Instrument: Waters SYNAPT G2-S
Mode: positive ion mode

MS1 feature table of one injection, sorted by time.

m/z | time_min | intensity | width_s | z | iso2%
566.392 | 10.45 | 5.8e2 | 8 | - | -
597.951 | 10.45 | 5.7e2 | 6 | 2 | -
782.721 | 10.45 | 5.6e2 | 20 | 1 | -
649.407 | 10.45 | 4.9e2 | 10 | - | -
527.401 | 10.47 | 7.4e3 | 5 | 2 | -
518.888 | 10.47 | 3.5e3 | 5 | - | -
606.467 | 10.47 | 2.9e3 | 8 | 2 | -
439.194 | 10.47 | 4.9e2 | 19 | - | -
505.388 | 10.49 | 5.1e3 | 4 | - | -
496.875 | 10.49 | 3.2e3 | 5 | - | -
1002.731 | 10.49 | 1.3e3 | 9 | 1 | -
794.606 | 10.49 | 6.1e2 | 18 | - | -
691.494 | 10.49 | 5.4e2 | 20 | - | -
702.535 | 10.49 | 4.5e2 | 44 | - | -
948.719 | 10.51 | 2.9e3 | 5 | - | -
483.375 | 10.51 | 2.7e3 | 5 | - | -
796.736 | 10.51 | 1.6e3 | 44 | - | -
419.315 | 10.51 | 1.2e3 | 14 | - | -
793.593 | 10.51 | 1.0e3 | 40 | - | -
677.511 | 10.51 | 8.8e2 | 6 | 1 | -
780.704 | 10.51 | 6.3e2 | 8 | - | -
822.750 | 10.51 | 6.0e2 | 21 | - | -
533.305 | 10.51 | 5.2e2 | 19 | - | -
275.164 | 10.51 | 4.6e2 | 5 | - | -
539.382 | 10.51 | 4.6e2 | 7 | - | -
723.622 | 10.51 | 4.6e2 | 14 | - | -
488.394 | 10.51 | 4.4e2 | 9 | - | -
856.689 | 10.51 | 4.3e2 | 28 | - | -
537.488 | 10.51 | 4.2e2 | 11 | - | -
388.393 | 10.51 | 4.2e2 | 82 | - | -
795.726 | 10.51 | 4.0e2 | 36 | - | -
705.546 | 10.51 | 3.9e2 | 14 | - | -
806.723 | 10.51 | 3.8e2 | 14 | - | -
904.693 | 10.53 | 4.6e3 | 7 | - | -
958.705 | 10.53 | 3.0e3 | 10 | 1 | 18
906.695 | 10.53 | 7.6e2 | 9 | - | -
776.622 | 10.53 | 4.5e2 | 19 | - | -
810.601 | 10.53 | 3.8e2 | 18 | - | -
860.667 | 10.55 | 4.7e3 | 7 | 1 | -
466.534 | 10.55 | 1.2e3 | 6 | 1 | -
361.366 | 10.55 | 9.7e2 | 14 | - | -
843.681 | 10.55 | 6.3e2 | 11 | - | -
899.785 | 10.55 | 6.0e2 | 13 | - | -
790.592 | 10.55 | 3.8e2 | 13 | - | -
447.404 | 10.57 | 1.2e3 | 5 | - | -
355.280 | 10.57 | 4.4e2 | 5 | - | -
703.547 | 10.57 | 4.3e2 | 8 | - | -
908.710 | 10.57 | 4.1e2 | 19 | - | -
556.441 | 10.57 | 4.1e2 | 35 | - | -
794.714 | 10.57 | 4.0e2 | 19 | - | -
199.180 | 10.57 | 4.0e2 | 112 | - | -
820.562 | 10.57 | 3.9e2 | 19 | - | -
831.677 | 10.57 | 3.8e2 | 22 | - | -
816.640 | 10.58 | 5.3e3 | 4 | - | -
732.515 | 10.58 | 9.4e2 | 14 | - | -
935.607 | 10.58 | 7.6e2 | 4 | 1 | -
804.656 | 10.58 | 4.8e2 | 59 | - | -
960.715 | 10.58 | 4.3e2 | 6 | - | -
855.685 | 10.58 | 4.2e2 | 15 | - | -
787.677 | 10.58 | 3.9e2 | 35 | - | -
777.550 | 10.58 | 3.8e2 | 5 | - | -
772.613 | 10.60 | 4.3e3 | 4 | 1 | 11
512.415 | 10.60 | 4.4e2 | 86 | - | -
914.676 | 10.62 | 4.6e3 | 10 | 1 | -
462.291 | 10.62 | 7.1e2 | 27 | - | -
814.587 | 10.62 | 5.7e2 | 10 | 1 | -
700.567 | 10.62 | 4.5e2 | 23 | 1 | -
705.493 | 10.62 | 4.0e2 | 8 | - | -
233.078 | 10.62 | 3.7e2 | 27 | - | -
728.587 | 10.63 | 3.4e3 | 4 | - | -
684.205 | 10.63 | 2.5e3 | 10 | 1 | 51
891.578 | 10.63 | 8.7e2 | 9 | 1 | 37
506.316 | 10.63 | 7.8e2 | 91 | - | -
860.606 | 10.63 | 7.8e2 | 6 | 1 | -
601.435 | 10.63 | 6.1e2 | 26 | - | -
797.732 | 10.63 | 5.4e2 | 7 | - | -
301.075 | 10.63 | 4.7e2 | 16 | - | -
434.359 | 10.63 | 4.2e2 | 4 | - | -
733.525 | 10.63 | 3.8e2 | 12 | - | -
870.650 | 10.65 | 7.7e3 | 10 | 1 | 18
684.561 | 10.65 | 4.0e3 | 4 | - | -
684.202 | 10.65 | 2.7e3 | 12 | 1 | 47
621.360 | 10.65 | 6.2e2 | 15 | - | -
828.643 | 10.65 | 6.1e2 | 12 | - | -
830.679 | 10.65 | 5.7e2 | 21 | - | -
354.285 | 10.65 | 4.5e2 | 56 | - | -
869.696 | 10.65 | 4.2e2 | 18 | - | -
816.659 | 10.65 | 4.2e2 | 28 | - | -
663.421 | 10.65 | 3.9e2 | 8 | - | -
640.534 | 10.67 | 2.7e3 | 3 | - | -
570.457 | 10.67 | 4.6e2 | 11 | - | -
441.298 | 10.69 | 2.0e3 | 9 | - | -
829.664 | 10.69 | 8.1e2 | 22 | - | -
831.577 | 10.69 | 7.5e2 | 10 | - | -
958.697 | 10.69 | 5.3e2 | 7 | - | -
842.672 | 10.69 | 5.2e2 | 6 | - | -
727.543 | 10.69 | 4.5e2 | 25 | - | -
596.509 | 10.70 | 2.2e3 | 4 | - | -
803.526 | 10.70 | 1.9e3 | 10 | - | -
847.554 | 10.70 | 1.6e3 | 10 | 1 | -
784.600 | 10.70 | 1.1e3 | 12 | - | -
788.556 | 10.70 | 6.5e2 | 9 | - | -
638.485 | 10.70 | 4.9e2 | 22 | - | -
552.483 | 10.72 | 1.8e3 | 4 | - | -
911.661 | 10.72 | 5.3e2 | 5 | - | -
635.488 | 10.74 | 3.3e3 | 9 | 2 | -
612.556 | 10.74 | 1.9e3 | 5 | 1 | -
447.404 | 10.74 | 1.4e3 | 5 | - | -
550.345 | 10.74 | 5.7e2 | 12 | - | -
509.457 | 10.74 | 5.5e2 | 5 | - | -
626.975 | 10.74 | 5.1e2 | 7 | - | -
526.430 | 10.74 | 4.3e2 | 38 | - | -
151.096 | 10.74 | 4.0e2 | 23 | - | -
787.553 | 10.75 | 8.8e2 | 8 | - | -
489.288 | 10.75 | 8.6e2 | 7 | - | -
804.530 | 10.75 | 8.5e2 | 9 | 1 | -
721.538 | 10.75 | 6.0e2 | 11 | 1 | -
898.782 | 10.75 | 5.4e2 | 18 | - | -
455.348 | 10.78 | 1.4e3 | 5 | - | -
743.527 | 10.78 | 1.2e3 | 11 | 1 | -
455.313 | 10.78 | 1.2e3 | 14 | - | -
471.286 | 10.78 | 1.1e3 | 20 | 1 | -
801.694 | 10.78 | 9.6e2 | 30 | - | -
794.721 | 10.78 | 8.3e2 | 67 | - | -
556.410 | 10.78 | 7.1e2 | 9 | - | -
788.580 | 10.78 | 5.2e2 | 9 | - | -
855.675 | 10.78 | 4.8e2 | 14 | - | -
583.404 | 10.78 | 4.6e2 | 34 | - | -
717.510 | 10.78 | 4.2e2 | 17 | - | -
869.705 | 10.78 | 4.0e2 | 18 | - | -
839.713 | 10.78 | 3.9e2 | 10 | - | -
733.575 | 10.78 | 3.9e2 | 27 | - | -
759.501 | 10.80 | 2.2e3 | 11 | 1 | 20
792.668 | 10.80 | 6.3e2 | 5 | - | -
733.537 | 10.80 | 6.2e2 | 11 | - | -
603.527 | 10.80 | 4.2e2 | 8 | - | -
610.183 | 10.82 | 5.2e3 | 8 | 1 | 42
699.500 | 10.82 | 1.6e3 | 9 | - | -
744.542 | 10.82 | 5.1e2 | 11 | - | -
828.656 | 10.82 | 4.5e2 | 7 | - | -
803.538 | 10.82 | 4.4e2 | 14 | - | -
537.485 | 10.82 | 3.8e2 | 15 | - | -
695.548 | 10.83 | 2.4e3 | 9 | - | -
815.649 | 10.83 | 8.4e2 | 29 | - | -
677.520 | 10.83 | 5.3e2 | 11 | - | -
717.498 | 10.83 | 4.2e2 | 8 | 1 | -
817.658 | 10.85 | 1.2e3 | 9 | - | -
603.517 | 10.85 | 5.1e2 | 5 | - | -
787.584 | 10.85 | 4.3e2 | 12 | - | -
909.705 | 10.85 | 3.8e2 | 20 | - | -
587.548 | 10.87 | 8.1e2 | 11 | - | -
565.565 | 10.87 | 6.8e2 | 7 | - | -
814.588 | 10.87 | 5.4e2 | 37 | - | -
734.534 | 10.87 | 5.3e2 | 23 | - | -
813.600 | 10.87 | 5.2e2 | 22 | - | -
844.687 | 10.87 | 4.9e2 | 22 | - | -
777.541 | 10.87 | 4.2e2 | 20 | - | -
813.692 | 10.87 | 3.9e2 | 31 | - | -
802.693 | 10.87 | 3.7e2 | 29 | - | -
650.518 | 10.89 | 1.7e3 | 12 | 1 | -
732.514 | 10.89 | 7.9e2 | 11 | - | -
700.513 | 10.89 | 7.2e2 | 9 | - | -
814.602 | 10.89 | 6.7e2 | 9 | - | -
787.622 | 10.89 | 5.1e2 | 33 | - | -
250.177 | 10.89 | 4.4e2 | 17 | - | -
694.545 | 10.90 | 5.9e3 | 9 | - | -
715.476 | 10.90 | 2.4e3 | 9 | 1 | 19
671.449 | 10.90 | 1.6e3 | 8 | 1 | -
677.438 | 10.90 | 1.4e3 | 8 | 1 | -
696.550 | 10.90 | 8.0e2 | 7 | - | -
677.508 | 10.90 | 6.6e2 | 22 | 1 | -
964.768 | 10.90 | 6.4e2 | 27 | - | -
645.467 | 10.90 | 5.2e2 | 7 | - | -
790.641 | 10.90 | 4.5e2 | 46 | - | -
839.291 | 10.90 | 4.5e2 | 22 | - | -
742.618 | 10.90 | 4.5e2 | 18 | - | -
827.650 | 10.90 | 4.2e2 | 6 | - | -
149.024 | 10.90 | 4.1e2 | 14 | - | -
505.446 | 10.90 | 3.9e2 | 7 | - | -
655.473 | 10.92 | 1.5e3 | 10 | 1 | -
661.460 | 10.92 | 5.3e2 | 4 | - | -
588.551 | 10.92 | 4.0e2 | 10 | - | -
703.452 | 10.94 | 9.0e2 | 5 | - | -
522.474 | 10.94 | 6.3e2 | 7 | - | -
280.097 | 10.94 | 6.2e2 | 13 | - | -
830.668 | 10.94 | 4.8e2 | 65 | - | -
920.725 | 10.94 | 4.5e2 | 13 | - | -
335.168 | 10.94 | 4.1e2 | 87 | - | -
552.636 | 10.94 | 3.8e2 | 52 | - | -
760.219 | 10.95 | 7.1e2 | 16 | - | -
822.762 | 10.95 | 4.0e2 | 8 | - | -
745.591 | 10.95 | 3.8e2 | 6 | - | -
821.742 | 10.95 | 3.8e2 | 12 | - | -
823.758 | 10.95 | 3.8e2 | 51 | - | -
611.448 | 10.97 | 9.7e2 | 8 | - | -
304.300 | 10.97 | 9.5e2 | 55 | - | -
908.701 | 10.97 | 6.0e2 | 6 | - | -
898.767 | 10.97 | 4.2e2 | 14 | - | -
788.588 | 10.97 | 4.1e2 | 16 | - | -
814.574 | 10.97 | 3.8e2 | 25 | - | -
840.642 | 10.99 | 2.4e3 | 4 | - | -
650.523 | 10.99 | 1.2e3 | 10 | - | -
803.656 | 10.99 | 6.9e2 | 15 | - | -
739.564 | 10.99 | 5.0e2 | 12 | - | -
714.587 | 10.99 | 4.7e2 | 26 | - | -
842.667 | 10.99 | 4.7e2 | 20 | - | -
965.768 | 10.99 | 4.3e2 | 28 | - | -
762.569 | 10.99 | 4.2e2 | 33 | - | -
903.736 | 10.99 | 4.0e2 | 62 | - | -
815.591 | 10.99 | 3.8e2 | 10 | - | -
473.308 | 11.01 | 5.0e2 | 17 | - | -
787.593 | 11.01 | 4.0e2 | 16 | - | -
829.667 | 11.02 | 8.2e2 | 17 | - | -
627.426 | 11.02 | 7.7e2 | 10 | - | -
309.279 | 11.02 | 4.7e2 | 36 | - | -
790.584 | 11.02 | 4.6e2 | 17 | - | -
379.193 | 11.02 | 4.0e2 | 52 | - | -
728.600 | 11.02 | 4.0e2 | 20 | - | -
754.692 | 11.02 | 3.8e2 | 13 | - | -
469.328 | 11.05 | 3.7e3 | 17 | - | -
664.509 | 11.05 | 2.7e3 | 11 | 2 | -
719.522 | 11.05 | 1.2e3 | 23 | 1 | -
758.220 | 11.05 | 1.1e3 | 19 | - | -
732.511 | 11.05 | 1.1e3 | 23 | - | -
578.660 | 11.05 | 1.0e3 | 18 | - | -
759.222 | 11.05 | 9.0e2 | 21 | - | -
820.738 | 11.05 | 8.6e2 | 14 | - | -
658.505 | 11.05 | 5.6e2 | 10 | - | -
689.490 | 11.05 | 5.4e2 | 12 | 1 | -
964.758 | 11.05 | 5.4e2 | 17 | - | -
818.660 | 11.05 | 4.8e2 | 12 | - | -
867.682 | 11.05 | 4.7e2 | 16 | - | -
920.709 | 11.05 | 4.5e2 | 29 | - | -
834.754 | 11.05 | 4.4e2 | 58 | 1 | -
761.575 | 11.05 | 4.3e2 | 19 | - | -
899.787 | 11.05 | 3.8e2 | 14 | - | -
915.685 | 11.05 | 3.7e2 | 33 | - | -
796.613 | 11.07 | 2.9e3 | 6 | 1 | -
815.655 | 11.09 | 7.5e2 | 41 | - | -
487.305 | 11.09 | 6.3e2 | 10 | - | -
395.168 | 11.09 | 5.9e2 | 53 | - | -
663.462 | 11.09 | 3.8e2 | 12 | - | -
776.533 | 11.10 | 5.9e2 | 11 | - | -
542.565 | 11.10 | 5.8e2 | 5 | - | -
864.678 | 11.10 | 5.8e2 | 16 | - | -
827.654 | 11.10 | 4.7e2 | 35 | - | -
733.565 | 11.10 | 4.0e2 | 7 | - | -
561.357 | 11.10 | 4.0e2 | 15 | - | -
614.479 | 11.10 | 3.8e2 | 19 | - | -
326.378 | 11.12 | 5.4e2 | 38 | - | -
533.316 | 11.12 | 3.8e2 | 13 | - | -
485.302 | 11.14 | 3.9e3 | 14 | 1 | -
775.614 | 11.14 | 4.7e2 | 16 | - | -
703.541 | 11.15 | 5.9e2 | 25 | - | -
919.701 | 11.15 | 5.4e2 | 38 | - | -
841.675 | 11.15 | 4.1e2 | 16 | - | -
838.664 | 11.15 | 4.0e2 | 10 | - | -
752.587 | 11.17 | 2.6e3 | 4 | 1 | -
594.368 | 11.17 | 5.0e2 | 92 | - | -
828.659 | 11.17 | 3.8e2 | 26 | - | -
672.531 | 11.17 | 3.8e2 | 9 | - | -
470.332 | 11.19 | 1.2e3 | 18 | - | -
703.545 | 11.19 | 7.2e2 | 35 | 1 | -
539.377 | 11.19 | 6.1e2 | 29 | 1 | -
915.669 | 11.19 | 4.5e2 | 7 | - | -
705.495 | 11.19 | 4.2e2 | 10 | - | -
882.690 | 11.19 | 4.0e2 | 7 | - | -
665.387 | 11.19 | 3.8e2 | 44 | - | -
789.636 | 11.21 | 7.8e2 | 33 | - | -
638.482 | 11.21 | 6.7e2 | 10 | - | -
447.347 | 11.21 | 5.0e2 | 19 | - | -
898.785 | 11.21 | 4.6e2 | 30 | - | -
706.511 | 11.21 | 4.6e2 | 31 | - | -
618.562 | 11.21 | 4.0e2 | 9 | - | -
559.516 | 11.22 | 7.7e2 | 10 | - | -
575.493 | 11.22 | 6.2e2 | 7 | - | -
550.342 | 11.24 | 7.0e2 | 31 | - | -
537.538 | 11.24 | 6.5e2 | 6 | 1 | -
790.588 | 11.24 | 4.2e2 | 16 | - | -
820.741 | 11.26 | 4.5e2 | 6 | - | -
717.563 | 11.26 | 4.4e2 | 61 | - | -
802.695 | 11.26 | 4.3e2 | 16 | - | -
747.544 | 11.26 | 3.8e2 | 23 | - | -
708.560 | 11.27 | 2.9e3 | 5 | - | -
448.376 | 11.27 | 1.3e3 | 6 | - | -
464.348 | 11.27 | 7.2e2 | 5 | - | -
539.367 | 11.27 | 4.3e2 | 15 | - | -
683.513 | 11.27 | 4.3e2 | 46 | - | -
789.589 | 11.27 | 4.2e2 | 16 | - | -
738.571 | 11.29 | 1.0e3 | 50 | - | -
580.513 | 11.29 | 9.1e2 | 6 | - | -
733.538 | 11.29 | 5.8e2 | 45 | - | -
462.289 | 11.29 | 5.6e2 | 18 | - | -
553.368 | 11.29 | 5.2e2 | 8 | - | -
869.698 | 11.29 | 4.5e2 | 7 | - | -
526.429 | 11.29 | 4.2e2 | 23 | - | -
335.167 | 11.29 | 4.1e2 | 46 | - | -
283.175 | 11.29 | 3.8e2 | 12 | - | -
817.666 | 11.32 | 2.2e3 | 83 | - | -
691.490 | 11.32 | 9.5e2 | 10 | - | -
544.455 | 11.32 | 7.3e2 | 17 | - | -
782.718 | 11.32 | 6.9e2 | 14 | 1 | -
745.541 | 11.32 | 6.1e2 | 14 | 1 | -
748.555 | 11.32 | 5.1e2 | 8 | - | -
773.660 | 11.32 | 4.7e2 | 15 | - | -
761.566 | 11.32 | 4.4e2 | 88 | - | -
705.529 | 11.32 | 4.3e2 | 6 | - | -
550.421 | 11.32 | 4.2e2 | 13 | - | -
839.708 | 11.32 | 4.0e2 | 11 | - | -
250.178 | 11.32 | 3.9e2 | 23 | - | -
1034.809 | 11.32 | 3.9e2 | 28 | - | -
815.644 | 11.34 | 6.8e2 | 11 | - | -
195.123 | 11.34 | 4.0e2 | 64 | - | -
700.518 | 11.34 | 3.8e2 | 16 | - | -
537.485 | 11.35 | 4.8e2 | 28 | - | -
605.473 | 11.35 | 4.7e2 | 17 | - | -
776.616 | 11.35 | 4.2e2 | 10 | - | -
313.186 | 11.35 | 4.0e2 | 108 | - | -
593.417 | 11.37 | 7.6e3 | 7 | 1 | 15
577.443 | 11.37 | 3.9e3 | 8 | 1 | -
572.487 | 11.37 | 2.9e3 | 9 | 1 | -
693.529 | 11.37 | 2.3e3 | 12 | 2 | -
383.315 | 11.37 | 1.6e3 | 9 | 1 | -
551.365 | 11.37 | 3.8e2 | 11 | - | -
664.534 | 11.39 | 2.3e3 | 5 | - | -
621.449 | 11.39 | 1.1e3 | 20 | 1 | -
827.636 | 11.39 | 6.2e2 | 16 | - | -
820.632 | 11.39 | 5.0e2 | 20 | - | -
919.715 | 11.41 | 7.4e2 | 22 | - | -
816.652 | 11.41 | 5.6e2 | 88 | - | -
797.753 | 11.41 | 4.3e2 | 8 | - | -
577.335 | 11.42 | 6.9e2 | 70 | - | -
700.569 | 11.42 | 5.8e2 | 12 | 1 | -
395.206 | 11.42 | 5.6e2 | 31 | - | -
551.502 | 11.42 | 5.6e2 | 21 | - | -
829.686 | 11.42 | 4.0e2 | 32 | - | -
732.502 | 11.44 | 1.2e3 | 10 | - | -
486.306 | 11.44 | 9.7e2 | 8 | - | -
843.697 | 11.44 | 5.3e2 | 15 | - | -
698.589 | 11.44 | 4.6e2 | 22 | - | -
482.403 | 11.44 | 4.5e2 | 48 | - | -
834.752 | 11.44 | 4.1e2 | 25 | - | -
704.546 | 11.44 | 4.0e2 | 39 | - | -
607.389 | 11.46 | 1.8e3 | 7 | 1 | -
708.507 | 11.46 | 8.1e2 | 7 | 1 | -
706.502 | 11.46 | 5.6e2 | 20 | - | -
468.388 | 11.46 | 3.9e2 | 14 | - | -
680.481 | 11.47 | 1.4e3 | 8 | 1 | -
731.490 | 11.47 | 8.4e2 | 7 | - | -
776.536 | 11.47 | 7.9e2 | 81 | - | -
495.264 | 11.47 | 6.6e2 | 5 | - | -
723.483 | 11.47 | 5.3e2 | 7 | - | -
844.683 | 11.47 | 5.3e2 | 9 | - | -
899.782 | 11.47 | 4.8e2 | 31 | - | -
684.575 | 11.47 | 4.8e2 | 12 | - | -
664.507 | 11.47 | 4.5e2 | 16 | 2 | -
351.141 | 11.47 | 4.1e2 | 100 | - | -
149.023 | 11.47 | 4.1e2 | 22 | - | -
721.506 | 11.49 | 1.3e3 | 8 | 1 | -
814.582 | 11.49 | 7.5e2 | 7 | - | -
551.330 | 11.49 | 7.4e2 | 7 | - | -
736.541 | 11.49 | 6.1e2 | 10 | 1 | -
577.448 | 11.49 | 5.8e2 | 5 | - | -
566.392 | 11.49 | 4.3e2 | 13 | - | -
620.506 | 11.51 | 1.1e3 | 3 | - | -
533.309 | 11.51 | 8.9e2 | 6 | - | -
689.493 | 11.51 | 6.7e2 | 4 | - | -
841.676 | 11.51 | 5.8e2 | 6 | - | -
483.346 | 11.51 | 5.5e2 | 13 | 1 | -
804.655 | 11.51 | 5.3e2 | 15 | - | -
402.357 | 11.51 | 5.2e2 | 20 | - | -
814.571 | 11.51 | 4.3e2 | 16 | - | -
144.982 | 11.51 | 4.2e2 | 132 | - | -
309.278 | 11.51 | 4.1e2 | 57 | - | -
539.381 | 11.53 | 5.0e2 | 20 | - | -
614.484 | 11.53 | 4.6e2 | 51 | - | -
871.658 | 11.53 | 4.4e2 | 26 | - | -
776.529 | 11.53 | 4.0e2 | 12 | - | -
795.724 | 11.53 | 3.9e2 | 7 | - | -
717.506 | 11.54 | 4.4e2 | 10 | - | -
820.618 | 11.56 | 7.3e2 | 35 | - | -
689.530 | 11.56 | 6.0e2 | 29 | 1 | -
782.725 | 11.56 | 4.9e2 | 9 | - | -
748.557 | 11.56 | 4.7e2 | 12 | - | -
649.478 | 11.56 | 4.2e2 | 37 | - | -
794.712 | 11.56 | 4.0e2 | 10 | - | -
494.565 | 11.59 | 2.6e3 | 7 | 1 | -
808.735 | 11.59 | 1.0e3 | 7 | 1 | -
489.208 | 11.59 | 9.2e2 | 49 | - | -
782.717 | 11.59 | 8.7e2 | 21 | - | -
764.557 | 11.59 | 8.7e2 | 6 | 1 | -
920.740 | 11.59 | 8.2e2 | 26 | - | -
499.317 | 11.59 | 6.5e2 | 9 | - | -
893.700 | 11.59 | 6.1e2 | 6 | - | -
677.480 | 11.59 | 5.6e2 | 9 | - | -
283.263 | 11.59 | 5.5e2 | 11 | - | -
790.573 | 11.59 | 5.4e2 | 17 | 1 | -
780.704 | 11.59 | 5.1e2 | 73 | - | -
827.649 | 11.59 | 4.7e2 | 21 | - | -
771.554 | 11.59 | 4.4e2 | 24 | - | -
